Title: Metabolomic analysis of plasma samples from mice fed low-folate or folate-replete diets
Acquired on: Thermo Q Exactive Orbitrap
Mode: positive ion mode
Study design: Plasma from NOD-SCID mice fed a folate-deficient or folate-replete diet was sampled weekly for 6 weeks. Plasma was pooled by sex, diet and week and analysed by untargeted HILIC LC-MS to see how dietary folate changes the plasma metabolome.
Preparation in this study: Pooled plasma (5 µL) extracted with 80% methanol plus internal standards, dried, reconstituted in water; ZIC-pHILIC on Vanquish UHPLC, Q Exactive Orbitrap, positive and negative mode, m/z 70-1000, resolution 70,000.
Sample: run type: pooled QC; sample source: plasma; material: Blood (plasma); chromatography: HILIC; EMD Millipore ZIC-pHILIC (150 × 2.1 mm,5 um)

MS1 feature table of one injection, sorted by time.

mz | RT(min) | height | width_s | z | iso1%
752.800 | 11.77 | 1.3e5 | 10 | - | -
836.609 | 11.77 | 1.2e5 | 11 | - | -
262.139 | 11.79 | 5.4e5 | 23 | - | -
205.155 | 11.79 | 1.5e5 | 26 | - | -
300.891 | 11.79 | 1.1e5 | 7 | - | -
776.564 | 11.83 | 3.1e5 | 12 | - | -
405.199 | 11.83 | 1.7e5 | 30 | - | -
735.957 | 11.85 | 2.1e5 | 11 | - | -
901.719 | 11.85 | 1.8e5 | 14 | - | -
172.116 | 11.85 | 1.2e5 | 6 | - | -
931.710 | 11.87 | 2.2e5 | 7 | - | -
136.022 | 11.87 | 1.2e5 | 11 | - | -
674.230 | 11.89 | 1.5e5 | 37 | - | -
776.845 | 11.91 | 1.8e5 | 10 | - | -
290.269 | 11.93 | 1.2e5 | 11 | - | -
673.229 | 11.97 | 4.2e5 | 82 | - | -
138.055 | 11.97 | 3.6e5 | 83 | - | -
218.150 | 11.97 | 3.1e5 | 21 | - | -
290.087 | 11.97 | 2.2e5 | 73 | - | -
716.886 | 11.97 | 1.6e5 | 11 | - | -
176.962 | 11.97 | 1.4e5 | 11 | - | -
201.984 | 11.99 | 5.4e5 | 12 | - | -
807.570 | 11.99 | 1.9e5 | 58 | - | -
755.471 | 12.01 | 2.5e5 | 20 | - | -
144.066 | 12.01 | 1.2e5 | 20 | - | -
193.134 | 12.01 | 1.2e5 | 14 | - | -
130.086 | 12.03 | 8.5e5 | 21 | - | -
310.087 | 12.03 | 4.5e5 | 13 | - | -
641.148 | 12.03 | 3.0e5 | 11 | - | -
734.568 | 12.03 | 2.1e5 | 12 | - | -
140.143 | 12.05 | 1.5e5 | 29 | - | -
147.113 | 12.07 | 8.9e5 | 18 | - | -
129.102 | 12.07 | 4.2e5 | 17 | - | -
835.603 | 12.07 | 3.4e5 | 39 | - | -
755.579 | 12.07 | 3.4e5 | 15 | - | -
307.083 | 12.09 | 5.2e5 | 12 | - | -
776.624 | 12.09 | 3.5e5 | 18 | - | -
635.140 | 12.09 | 3.2e5 | 12 | - | -
704.576 | 12.09 | 1.3e5 | 11 | - | -
250.051 | 12.11 | 6.1e5 | 32 | - | -
158.173 | 12.11 | 2.7e5 | 52 | - | -
755.660 | 12.11 | 2.5e5 | 11 | - | -
735.907 | 12.11 | 2.4e5 | 11 | - | -
172.116 | 12.11 | 1.1e5 | 8 | - | -
368.257 | 12.11 | 1.0e5 | 11 | - | -
776.594 | 12.13 | 4.0e5 | 15 | - | -
128.953 | 12.15 | 2.7e5 | 39 | - | -
235.080 | 12.15 | 2.0e5 | 50 | - | -
136.022 | 12.15 | 1.1e5 | 8 | - | -
161.079 | 12.17 | 1.3e5 | 7 | - | -
556.137 | 12.19 | 2.0e5 | 11 | - | -
175.144 | 12.21 | 5.3e5 | 10 | - | -
123.964 | 12.21 | 1.1e5 | 13 | - | -
86.060 | 12.21 | 1.1e5 | 8 | - | -
814.624 | 12.23 | 1.3e5 | 13 | - | -
836.606 | 12.25 | 1.6e5 | 17 | - | -
205.086 | 12.25 | 1.0e5 | 9 | - | -
164.920 | 12.27 | 3.4e5 | 16 | - | -
735.801 | 12.27 | 1.9e5 | 14 | - | -
142.939 | 12.29 | 7.0e5 | 15 | - | -
262.888 | 12.29 | 4.4e5 | 15 | - | -
813.618 | 12.29 | 3.2e5 | 43 | - | -
704.577 | 12.29 | 1.5e5 | 15 | - | -
755.634 | 12.31 | 1.8e5 | 20 | - | -
836.542 | 12.31 | 1.7e5 | 8 | - | -
87.399 | 12.33 | 1.4e5 | 28 | - | -
137.983 | 12.35 | 3.3e5 | 12 | - | -
801.581 | 12.35 | 2.8e5 | 13 | - | -
248.021 | 12.35 | 2.6e5 | 6 | - | -
290.072 | 12.35 | 2.1e5 | 8 | - | -
864.576 | 12.35 | 1.7e5 | 8 | - | -
212.177 | 12.35 | 1.5e5 | 45 | - | -
252.977 | 12.35 | 1.5e5 | 5 | - | -
176.961 | 12.37 | 4.4e5 | 12 | - | -
212.104 | 12.37 | 3.1e5 | 21 | - | -
213.094 | 12.37 | 2.7e5 | 68 | - | -
133.028 | 12.37 | 2.7e5 | 7 | - | -
152.047 | 12.37 | 2.2e5 | 114 | - | -
150.027 | 12.37 | 1.8e5 | 149 | - | -
147.076 | 12.37 | 1.6e5 | 84 | - | -
212.109 | 12.37 | 1.4e5 | 18 | - | -
144.066 | 12.37 | 1.2e5 | 68 | - | -
186.124 | 12.37 | 1.2e5 | 45 | - | -
212.106 | 12.39 | 3.9e5 | 51 | - | -
168.069 | 12.39 | 3.0e5 | 46 | - | -
220.916 | 12.39 | 2.4e5 | 11 | - | -
215.094 | 12.39 | 1.8e5 | 41 | - | -
811.665 | 12.39 | 1.3e5 | 7 | - | -
212.086 | 12.41 | 4.4e5 | 50 | - | -
210.061 | 12.43 | 7.6e5 | 8 | - | -
193.034 | 12.43 | 2.3e5 | 9 | - | -
617.178 | 12.43 | 1.8e5 | 81 | - | -
212.014 | 12.43 | 1.6e5 | 19 | - | -
168.138 | 12.43 | 1.4e5 | 76 | - | -
212.081 | 12.43 | 1.4e5 | 14 | - | -
383.217 | 12.45 | 3.3e5 | 519 | - | -
194.085 | 12.45 | 2.6e5 | 84 | - | -
734.567 | 12.45 | 2.3e5 | 28 | - | -
365.207 | 12.45 | 1.9e5 | 117 | - | -
312.970 | 12.45 | 1.9e5 | 6 | - | -
